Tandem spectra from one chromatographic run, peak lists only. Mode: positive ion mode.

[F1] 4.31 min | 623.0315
289.926 = 40
331.939 = 75
351.947 = 54
393.961 = 147
413.969 = 85
415.964 = 97
455.981 = 139
457.977 = 40
475.988 = 155
477.984 = 263
540.003 = 766
541.005 = 78
558.014 = 248
623.032 = 999

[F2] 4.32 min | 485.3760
109.061 = 7
121.064 = 8
123.044 = 7
124.049 = 11
142.905 = 10
341.250 = 13
342.260 = 16
367.272 = 12
407.269 = 8
419.167 = 10
437.184 = 9
443.198 = 11
483.361 = 71
485.376 = 999

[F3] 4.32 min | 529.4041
253.084 = 20
386.290 = 17
487.224 = 26
527.389 = 738
529.404 = 999

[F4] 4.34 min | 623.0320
289.927 = 42
331.940 = 66
351.947 = 56
393.960 = 144
413.967 = 98
415.964 = 107
455.982 = 128
457.978 = 44
475.987 = 154
477.984 = 288
540.003 = 764
541.006 = 98
558.014 = 248
623.032 = 999

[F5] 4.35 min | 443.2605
71.038 = 71
85.056 = 231
89.016 = 999
107.029 = 104
124.954 = 133
133.050 = 925
151.063 = 204
169.165 = 98
177.083 = 263
195.096 = 939
196.099 = 85
305.196 = 67
363.298 = 356
441.348 = 361

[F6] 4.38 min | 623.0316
331.940 = 82
351.947 = 55
393.961 = 156
413.967 = 112
415.964 = 104
455.981 = 130
475.988 = 169
477.983 = 319
540.003 = 814
541.005 = 87
558.014 = 286
620.414 = 66
620.913 = 51
623.032 = 999

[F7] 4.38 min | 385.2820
81.025 = 11
123.044 = 12
123.079 = 9
137.060 = 10
139.041 = 9
163.116 = 16
175.083 = 10
177.140 = 9
272.184 = 12
304.245 = 23
370.169 = 90
371.175 = 138
372.180 = 42
385.282 = 999

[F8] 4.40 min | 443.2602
71.037 = 92
85.056 = 162
89.016 = 999
107.029 = 128
124.953 = 115
133.050 = 977
151.064 = 177
169.165 = 102
177.083 = 273
195.096 = 821
196.100 = 84
363.300 = 301
364.301 = 76
441.349 = 105

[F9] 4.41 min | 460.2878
85.056 = 78
89.015 = 457
124.050 = 116
133.050 = 595
151.064 = 153
169.166 = 60
177.084 = 186
195.096 = 623
196.100 = 72
257.222 = 62
299.262 = 72
363.299 = 549
364.304 = 103
385.282 = 999

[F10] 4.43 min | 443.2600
71.038 = 88
85.056 = 186
89.016 = 999
107.030 = 118
124.954 = 59
133.050 = 877
134.054 = 72
151.064 = 201
169.165 = 85
177.083 = 200
195.096 = 821
196.100 = 71
363.299 = 315
364.303 = 62

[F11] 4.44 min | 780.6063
89.015 = 77
107.031 = 23
133.050 = 179
151.064 = 33
177.083 = 105
195.097 = 347
196.100 = 44
213.197 = 25
257.226 = 51
338.327 = 40
363.299 = 999
364.303 = 222
385.281 = 115
386.286 = 28

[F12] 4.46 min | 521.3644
89.016 = 487
133.050 = 577
177.083 = 284
195.096 = 75
221.115 = 105
253.087 = 76
333.175 = 89
363.299 = 228
377.204 = 173
385.283 = 999
421.232 = 78
481.254 = 110
518.370 = 79
519.183 = 82

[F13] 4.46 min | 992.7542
86.999 = 89
89.015 = 482
117.053 = 142
131.035 = 88
133.050 = 999
175.067 = 90
177.083 = 665
221.115 = 146
265.145 = 77
297.300 = 70
341.328 = 208
385.357 = 116
975.725 = 126
992.755 = 696

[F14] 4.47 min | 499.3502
85.057 = 96
89.015 = 663
133.050 = 999
151.063 = 100
177.083 = 507
195.096 = 530
221.115 = 102
283.158 = 98
333.176 = 131
363.298 = 956
377.204 = 185
419.221 = 269
421.226 = 128
481.254 = 123

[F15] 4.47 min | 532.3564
89.014 = 173
97.021 = 62
117.053 = 90
133.051 = 105
177.084 = 79
363.299 = 127
385.280 = 430
386.285 = 62
488.233 = 135
489.228 = 131
525.292 = 76
529.399 = 999
530.404 = 364
532.355 = 645

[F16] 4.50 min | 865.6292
89.015 = 6
133.050 = 9
862.681 = 6
865.629 = 999

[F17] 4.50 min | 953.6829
117.051 = 19
133.051 = 21
177.079 = 26
363.306 = 21
364.302 = 10
385.284 = 60
386.286 = 15
419.221 = 11
487.227 = 206
488.226 = 69
489.227 = 32
950.656 = 12
951.470 = 9
953.683 = 999

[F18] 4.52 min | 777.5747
777.575 = 999
777.947 = 9

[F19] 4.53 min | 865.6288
133.051 = 14
177.082 = 13
310.204 = 6
363.299 = 10
364.303 = 7
385.283 = 16
422.334 = 73
423.337 = 25
424.313 = 8
865.630 = 999

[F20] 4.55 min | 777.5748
133.050 = 7
777.574 = 999

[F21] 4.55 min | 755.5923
85.057 = 77
87.000 = 73
89.015 = 697
97.059 = 95
111.075 = 56
117.052 = 92
127.111 = 57
133.050 = 999
134.052 = 86
141.128 = 65
155.148 = 72
175.066 = 61
177.084 = 338
752.524 = 75

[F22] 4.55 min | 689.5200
689.520 = 999
689.869 = 11

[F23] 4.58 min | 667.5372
71.037 = 74
85.056 = 223
87.001 = 47
88.068 = 61
89.015 = 593
97.059 = 56
111.078 = 68
117.053 = 95
133.050 = 999
134.054 = 66
141.128 = 68
177.083 = 394
221.114 = 66
664.468 = 102

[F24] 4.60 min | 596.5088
85.056 = 131
89.016 = 712
97.059 = 61
111.078 = 47
117.052 = 47
133.050 = 999
134.054 = 82
177.083 = 374
221.115 = 52
239.128 = 53
283.157 = 69
327.187 = 151
341.328 = 58
579.483 = 128

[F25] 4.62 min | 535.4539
71.037 = 96
85.056 = 218
88.068 = 84
89.016 = 999
97.058 = 77
132.067 = 52
133.050 = 769
134.052 = 59
177.082 = 312
195.096 = 50
283.158 = 82
385.281 = 115
532.256 = 91
533.253 = 64

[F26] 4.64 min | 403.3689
71.038 = 116
85.056 = 241
89.016 = 999
90.020 = 54
97.059 = 34
107.030 = 74
111.076 = 23
133.050 = 208
151.063 = 274

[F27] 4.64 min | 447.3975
71.037 = 99
85.056 = 194
89.016 = 999
90.019 = 97
99.075 = 44
107.030 = 77
133.050 = 608
134.053 = 67
151.064 = 180
177.084 = 100
195.096 = 306
196.099 = 54
318.208 = 55
369.307 = 117

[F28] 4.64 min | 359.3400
71.037 = 129
83.040 = 39
85.056 = 267
89.016 = 999
90.020 = 71
97.060 = 49
99.000 = 31
99.076 = 84
107.030 = 453
111.005 = 25
111.076 = 34
127.112 = 31
179.077 = 26
227.104 = 25

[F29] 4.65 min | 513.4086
429.311 = 309
430.314 = 866
431.317 = 229
432.321 = 30
513.409 = 999

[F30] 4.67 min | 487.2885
71.037 = 64
85.056 = 171
89.016 = 824
124.954 = 125
133.050 = 999
134.053 = 78
151.063 = 95
169.165 = 101
177.083 = 294
195.096 = 109
239.127 = 404
257.229 = 50
407.327 = 196
408.331 = 52

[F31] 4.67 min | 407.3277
71.036 = 99
73.014 = 40
85.056 = 158
89.016 = 999
97.062 = 65
124.050 = 68
133.050 = 649
134.056 = 70
137.061 = 46
151.064 = 112
177.083 = 111
195.098 = 72
239.128 = 73
296.181 = 44

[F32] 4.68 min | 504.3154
85.056 = 26
89.016 = 201
133.050 = 267
134.054 = 24
151.064 = 33
169.165 = 34
177.083 = 94
195.095 = 39
239.127 = 165
240.130 = 26
257.229 = 38
407.328 = 252
408.333 = 74
429.311 = 999

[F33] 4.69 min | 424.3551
85.056 = 304
89.016 = 999
97.056 = 115
107.042 = 143
109.061 = 182
119.046 = 104
123.042 = 187
133.049 = 775
137.059 = 102
169.165 = 144
177.084 = 168
210.105 = 125
239.125 = 114
408.339 = 107

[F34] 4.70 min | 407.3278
71.036 = 71
85.056 = 159
89.015 = 999
99.075 = 47
107.031 = 110
109.061 = 44
133.050 = 598
151.062 = 56
177.084 = 166
195.094 = 49
239.126 = 55
284.277 = 58
298.201 = 129
407.325 = 51

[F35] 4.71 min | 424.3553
85.055 = 49
89.015 = 482
90.019 = 51
123.082 = 52
124.050 = 51
133.050 = 321
151.063 = 53
177.083 = 141
178.087 = 50
195.099 = 64
210.103 = 999
211.107 = 164
342.256 = 77
407.327 = 60

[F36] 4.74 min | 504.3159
85.056 = 34
89.016 = 178
133.050 = 254
151.064 = 30
169.165 = 39
177.083 = 85
195.095 = 32
239.128 = 160
240.131 = 21
257.228 = 33
407.328 = 252
408.332 = 66
429.311 = 999

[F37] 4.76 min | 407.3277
71.039 = 70
85.056 = 137
89.015 = 999
117.055 = 36
124.048 = 34
133.050 = 564
135.078 = 28
151.063 = 52
169.166 = 28
177.085 = 97
195.096 = 59
239.123 = 31
335.204 = 33
338.233 = 60

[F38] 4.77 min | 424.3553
71.038 = 100
85.055 = 140
89.015 = 999
107.032 = 115
113.020 = 87
123.043 = 87
123.079 = 91
124.049 = 187
133.050 = 803
137.102 = 87
151.065 = 99
177.084 = 139
239.128 = 213
385.173 = 90

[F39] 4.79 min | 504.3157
85.056 = 24
89.015 = 159
133.050 = 236
151.063 = 24
169.166 = 32
177.083 = 74
195.096 = 26
213.196 = 20
239.127 = 130
257.228 = 22
407.328 = 194
408.331 = 50
429.311 = 999

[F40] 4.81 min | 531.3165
71.037 = 75
85.056 = 155
89.016 = 766
124.953 = 115
133.050 = 999
134.054 = 75
169.165 = 109
177.083 = 428
195.096 = 87
213.197 = 88
257.227 = 113
283.158 = 291
411.300 = 165
451.357 = 149

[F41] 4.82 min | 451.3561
71.038 = 84
83.040 = 55
85.057 = 131
87.000 = 86
89.016 = 999
90.019 = 146
97.059 = 42
99.075 = 50
107.029 = 131
124.052 = 65
133.050 = 857
134.050 = 83
169.165 = 61
177.084 = 317

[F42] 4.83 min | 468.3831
85.055 = 142
89.016 = 747
99.077 = 91
124.047 = 111
133.050 = 879
169.164 = 105
177.084 = 382
213.196 = 88
270.224 = 665
283.159 = 141
385.282 = 999
386.284 = 692
387.287 = 95
451.356 = 127

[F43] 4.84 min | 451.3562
71.037 = 114
73.016 = 27
85.056 = 155
89.016 = 999
90.019 = 25
97.058 = 32
107.030 = 69
113.093 = 31
117.052 = 51
133.050 = 634
169.165 = 40
177.082 = 157
178.087 = 46
283.159 = 58

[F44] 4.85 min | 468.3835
71.038 = 63
85.056 = 164
89.016 = 924
113.092 = 65
133.050 = 999
169.165 = 180
177.084 = 512
257.225 = 126
270.223 = 368
283.158 = 198
288.233 = 70
385.283 = 505
386.286 = 230
451.361 = 118

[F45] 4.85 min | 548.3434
89.016 = 109
133.050 = 167
169.165 = 24
177.083 = 81
239.128 = 21
257.228 = 32
283.158 = 74
451.356 = 132
452.360 = 43
473.339 = 999

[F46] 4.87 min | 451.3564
71.037 = 92
73.016 = 40
85.057 = 233
89.016 = 999
90.019 = 88
107.030 = 53
117.052 = 36
133.051 = 695
134.053 = 57
169.164 = 44
177.082 = 228
195.095 = 57
239.127 = 42
283.157 = 48

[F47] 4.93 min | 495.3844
71.038 = 95
85.056 = 166
89.016 = 999
90.020 = 84
133.050 = 666
177.082 = 186
270.222 = 374
298.257 = 326
308.184 = 339
362.236 = 98
363.237 = 92
394.341 = 110
474.369 = 411
475.371 = 248

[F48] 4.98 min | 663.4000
85.056 = 117
89.016 = 681
117.053 = 77
124.953 = 82
133.050 = 999
134.053 = 67
169.165 = 150
177.083 = 434
213.197 = 102
221.115 = 67
257.228 = 153
301.258 = 71
415.247 = 78
583.440 = 93

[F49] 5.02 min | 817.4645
737.506 = 999
738.509 = 399
739.512 = 102

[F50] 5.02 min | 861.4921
781.533 = 999
782.537 = 423
783.540 = 103
784.543 = 21

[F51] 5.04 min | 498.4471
88.031 = 57
106.046 = 88
226.193 = 53
227.178 = 117
254.229 = 60
255.213 = 109
256.217 = 27
270.224 = 999
271.228 = 188
288.237 = 57
298.258 = 826
299.261 = 178
300.263 = 22
316.269 = 50

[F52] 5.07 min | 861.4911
781.533 = 999
782.536 = 426
783.539 = 112

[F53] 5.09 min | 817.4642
737.506 = 999
738.509 = 409
739.512 = 103

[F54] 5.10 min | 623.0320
289.927 = 44
331.940 = 84
351.947 = 58
393.960 = 161
413.968 = 107
415.964 = 111
455.981 = 149
457.977 = 51
475.988 = 182
477.984 = 317
540.003 = 810
541.005 = 92
558.014 = 271
623.032 = 999

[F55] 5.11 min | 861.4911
781.533 = 999
782.535 = 425
783.540 = 125

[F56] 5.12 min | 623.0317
289.926 = 49
331.940 = 92
351.948 = 71
393.960 = 178
413.968 = 107
415.964 = 122
455.980 = 159
457.976 = 58
475.987 = 184
477.984 = 324
540.003 = 798
541.005 = 101
558.014 = 296
623.032 = 999

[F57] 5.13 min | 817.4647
474.174 = 28
737.506 = 999
738.509 = 402
739.510 = 106

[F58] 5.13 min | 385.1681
81.025 = 18
98.943 = 40
109.026 = 18
115.038 = 17
119.047 = 21
121.062 = 20
123.041 = 44
124.049 = 38
137.062 = 31
165.068 = 17
228.967 = 23
305.144 = 24
383.265 = 44
385.168 = 999

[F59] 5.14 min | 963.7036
89.015 = 8
133.052 = 8
227.177 = 102
228.183 = 37
229.187 = 12
271.216 = 6
622.025 = 23
869.587 = 58
870.587 = 28
885.563 = 10
959.754 = 18
960.741 = 8
961.769 = 6
963.703 = 999

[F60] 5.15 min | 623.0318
289.926 = 57
331.939 = 93
351.948 = 65
393.960 = 179
413.968 = 114
415.964 = 116
455.980 = 154
457.976 = 52
475.988 = 194
477.983 = 312
540.003 = 863
541.005 = 102
558.014 = 314
623.032 = 999

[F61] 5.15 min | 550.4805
88.031 = 33
106.045 = 39
124.049 = 23
227.178 = 77
270.224 = 180
271.228 = 47
288.236 = 48
307.248 = 22
350.293 = 999
351.296 = 236
352.299 = 22
368.308 = 34
473.339 = 412
474.341 = 61

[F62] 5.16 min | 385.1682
97.021 = 36
98.943 = 18
109.060 = 28
111.007 = 17
112.045 = 16
123.041 = 48
151.114 = 23
171.095 = 25
179.081 = 17
181.058 = 25
197.052 = 21
327.063 = 15
383.260 = 15
385.168 = 999

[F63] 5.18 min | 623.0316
289.926 = 47
331.939 = 89
351.947 = 61
393.960 = 174
413.968 = 127
415.964 = 105
455.980 = 141
457.976 = 52
475.988 = 166
477.983 = 284
540.002 = 794
541.006 = 102
558.014 = 286
623.032 = 999

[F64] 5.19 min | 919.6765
89.016 = 10
113.093 = 6
123.005 = 7
197.053 = 6
215.104 = 9
227.177 = 89
228.180 = 38
229.182 = 16
622.028 = 24
825.561 = 37
826.558 = 10
915.722 = 7
916.720 = 10
919.676 = 999

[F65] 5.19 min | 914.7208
89.015 = 27
117.053 = 36
133.050 = 33
177.084 = 25
227.178 = 999
228.182 = 137
257.230 = 20
271.205 = 21
622.037 = 25
914.719 = 77

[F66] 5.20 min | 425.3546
71.038 = 39
81.023 = 161
109.024 = 249
123.043 = 41
127.038 = 155
155.039 = 565
156.041 = 83
179.079 = 38
383.175 = 107
384.182 = 40
385.169 = 999
386.172 = 229
387.165 = 55
403.180 = 84

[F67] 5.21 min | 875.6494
227.177 = 62
228.181 = 29
229.184 = 7
872.698 = 7
875.649 = 999

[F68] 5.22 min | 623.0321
289.926 = 47
331.940 = 85
351.947 = 68
393.961 = 168
413.969 = 103
415.964 = 105
455.980 = 148
457.977 = 47
475.987 = 182
477.984 = 313
540.003 = 852
541.005 = 105
558.014 = 284
623.032 = 999

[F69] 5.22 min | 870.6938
89.016 = 26
133.051 = 28
227.177 = 999
228.181 = 160
257.227 = 23
271.209 = 22
870.694 = 129

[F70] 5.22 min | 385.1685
81.024 = 61
95.041 = 87
109.060 = 72
121.064 = 70
123.043 = 46
137.062 = 66
139.042 = 66
142.904 = 415
144.903 = 87
145.066 = 38
303.209 = 61
383.174 = 431
383.320 = 309
385.168 = 999

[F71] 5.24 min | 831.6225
227.178 = 40
228.181 = 24
229.184 = 6
828.674 = 6
831.622 = 999

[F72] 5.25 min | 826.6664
133.050 = 21
227.178 = 999
228.181 = 155
826.667 = 134

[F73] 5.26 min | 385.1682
98.940 = 44
101.017 = 40
109.065 = 47
113.054 = 33
123.044 = 85
124.050 = 47
135.080 = 34
142.905 = 999
144.899 = 45
155.074 = 44
303.213 = 32
304.215 = 32
383.173 = 654
385.168 = 856

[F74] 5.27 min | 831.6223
227.177 = 34
228.181 = 25
229.184 = 5
831.622 = 999

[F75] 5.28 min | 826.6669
133.051 = 28
227.178 = 999
228.181 = 142
826.668 = 78

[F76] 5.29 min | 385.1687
97.022 = 92
99.001 = 62
109.025 = 135
121.064 = 50
123.042 = 115
135.081 = 39
142.905 = 695
144.906 = 64
160.917 = 51
169.056 = 73
175.081 = 41
303.221 = 49
383.174 = 999
385.167 = 973

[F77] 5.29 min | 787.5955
124.050 = 8
227.178 = 31
228.181 = 20
787.595 = 999

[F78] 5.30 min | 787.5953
227.178 = 29
228.181 = 20
787.595 = 999

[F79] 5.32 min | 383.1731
93.027 = 25
95.007 = 24
97.023 = 40
109.024 = 112
109.061 = 28
119.048 = 26
123.044 = 60
124.048 = 66
137.063 = 27
142.904 = 588
159.086 = 30
160.917 = 46
303.213 = 40
383.173 = 999

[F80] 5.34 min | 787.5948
122.058 = 6
124.050 = 43
227.177 = 31
228.181 = 16
229.186 = 6
495.264 = 13
496.260 = 7
551.325 = 17
552.331 = 5
607.386 = 18
608.390 = 7
663.455 = 9
664.462 = 6
787.595 = 999

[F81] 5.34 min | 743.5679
227.177 = 19
228.181 = 12
383.174 = 6
743.568 = 999

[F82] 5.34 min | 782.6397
122.059 = 24
124.050 = 65
133.050 = 21
227.177 = 999
228.181 = 155
551.326 = 27
607.392 = 20
663.455 = 29
782.639 = 30

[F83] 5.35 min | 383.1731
95.044 = 23
97.021 = 29
109.024 = 39
113.019 = 30
123.042 = 48
124.049 = 44
142.904 = 899
144.901 = 44
149.061 = 37
151.081 = 32
153.058 = 24
160.917 = 100
303.210 = 53
383.174 = 999

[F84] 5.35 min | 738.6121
227.178 = 999
228.181 = 152
738.612 = 69

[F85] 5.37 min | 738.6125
227.177 = 999
228.181 = 150
738.612 = 64

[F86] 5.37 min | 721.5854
227.178 = 999
228.181 = 158
383.173 = 101
385.169 = 33
495.261 = 32
551.326 = 40
607.392 = 32

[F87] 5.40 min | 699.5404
227.178 = 14
228.181 = 9
699.541 = 999

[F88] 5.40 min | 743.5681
227.177 = 16
228.181 = 9
383.174 = 24
384.174 = 10
385.168 = 27
386.174 = 7
495.263 = 11
607.390 = 9
649.454 = 5
663.456 = 6
743.568 = 999

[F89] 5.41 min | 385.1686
98.943 = 28
109.061 = 30
121.061 = 24
123.043 = 44
133.067 = 35
135.048 = 34
137.064 = 26
139.040 = 42
142.904 = 299
160.913 = 22
169.056 = 44
303.213 = 38
383.175 = 490
385.168 = 999

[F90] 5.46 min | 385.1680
93.027 = 19
98.944 = 18
101.019 = 21
115.036 = 19
119.049 = 22
123.043 = 84
124.049 = 38
133.031 = 18
142.903 = 179
149.063 = 33
169.058 = 23
213.085 = 18
383.175 = 189
385.168 = 999

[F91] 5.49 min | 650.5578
227.178 = 999
228.181 = 153

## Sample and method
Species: Pseudo-nitzschia multistriata
MS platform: impact HD
Sample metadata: extract: methanol; C18 solid phase extraction; material: culture supernatant (exometabolome)
Dataset: Pseudo-nitzschia multistriata
Keywords: Pseudo-nitzschia, Natural Products, Endometabolome, Exometabolome
Accession: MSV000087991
